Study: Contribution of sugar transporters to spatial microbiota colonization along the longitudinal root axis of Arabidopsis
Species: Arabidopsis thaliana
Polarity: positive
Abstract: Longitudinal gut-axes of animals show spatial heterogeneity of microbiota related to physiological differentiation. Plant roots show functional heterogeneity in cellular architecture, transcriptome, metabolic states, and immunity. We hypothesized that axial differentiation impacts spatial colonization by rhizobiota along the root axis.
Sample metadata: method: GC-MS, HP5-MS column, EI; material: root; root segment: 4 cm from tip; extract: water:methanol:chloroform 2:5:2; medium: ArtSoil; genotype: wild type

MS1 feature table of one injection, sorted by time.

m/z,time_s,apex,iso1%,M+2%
159.086,313,3.9e3,-,-
229.076,314,1.6e4,17,4
140.033,314,8.5e3,-,-
103.057,314,8.2e3,-,-
120.064,314,7.5e3,-,-
118.049,314,7.4e3,-,-
90.037,314,5.2e3,-,-
143.015,314,4.5e3,-,-
131.041,315,1.0e4,-,-
100.008,315,5.3e3,-,-
96.008,316,1.1e4,-,-
70.021,316,4.0e3,-,-
91.036,316,3.6e3,-,-
88.059,316,2.9e4,-,-
199.054,316,2.8e4,-,-
86.043,316,2.6e4,-,-
81.016,316,1.8e4,-,-
60.028,316,1.7e4,-,-
119.076,316,1.5e4,-,-
156.052,316,1.4e4,-,-
72.038,316,1.3e4,-,-
157.060,316,1.3e4,-,-
177.107,316,1.2e4,14,-
125.033,316,1.2e4,-,-
61.014,316,1.1e4,-,-
123.038,316,1.0e4,-,-
63.007,316,9.7e3,-,-
104.054,316,7.3e3,-,-
216.068,316,6.9e3,-,-
105.029,316,4.8e3,-,-
87.052,316,4.6e3,-,-
120.082,316,3.4e3,-,-
113.048,316,3.1e3,-,-
102.034,316,3.1e3,-,-
127.025,316,1.1e4,-,-
192.117,317,3.2e3,-,-
203.005,317,6.4e3,-,-
284.052,318,2.5e4,-,-
250.998,318,2.0e4,23,-
131.039,318,1.9e4,18,-
249.991,318,1.8e4,-,-
125.000,318,1.0e4,-,-
176.993,318,1.0e4,-,-
285.050,318,9.0e3,17,-
208.036,318,8.3e3,-,-
178.996,318,8.2e3,-,-
118.999,318,6.8e3,-,-
193.987,318,6.7e3,-,-
119.036,318,6.2e3,-,-
102.968,318,6.0e3,-,-
162.972,318,5.9e3,18,-
194.986,318,5.9e3,-,-
115.006,318,5.9e3,-,-
299.064,318,5.8e3,28,18
209.029,318,5.8e3,-,-
117.021,318,5.2e3,-,-
164.980,318,4.9e3,-,-
103.001,318,4.0e3,-,-
175.043,318,1.7e4,-,-
189.023,318,1.6e4,22,-
264.115,318,1.4e4,-,-
262.119,318,1.2e4,-,-
234.975,318,7.0e3,-,-
159.113,318,6.7e3,-,-
206.050,318,6.2e3,-,-
133.515,318,4.5e3,-,-
174.048,318,3.9e3,-,-
160.045,319,1.3e4,11,-
77.102,320,4.3e3,-,-
159.109,322,5.6e3,-,-
144.085,323,6.6e3,-,-
207.036,323,3.1e3,-,-
101.066,323,3.4e3,-,-
117.072,326,6.1e3,-,-
89.043,327,1.5e4,-,-
128.078,328,1.5e4,13,-
131.053,328,1.1e4,18,-
83.007,328,8.9e3,-,-
85.023,328,3.5e3,-,-
131.039,330,1.0e4,-,-
116.054,330,1.6e4,-,-
144.049,330,1.4e4,11,-
88.023,330,6.9e3,-,-
129.038,330,6.1e3,-,-
73.125,330,4.3e3,11,-
100.058,330,7.5e3,-,-
265.023,332,8.9e3,-,-
248.991,332,4.7e3,-,-
67.055,333,8.7e3,12,-
82.079,333,8.0e3,-,-
83.086,333,6.6e3,-,-
69.070,333,8.0e3,-,-
84.093,333,3.1e3,-,-
89.041,334,2.7e4,10,-
74.047,334,1.6e4,-,-
104.053,334,1.5e4,-,-
119.077,334,7.9e3,12,5
71.086,338,3.3e3,-,-
150.067,344,3.1e3,-,-
160.081,344,1.8e4,13,5
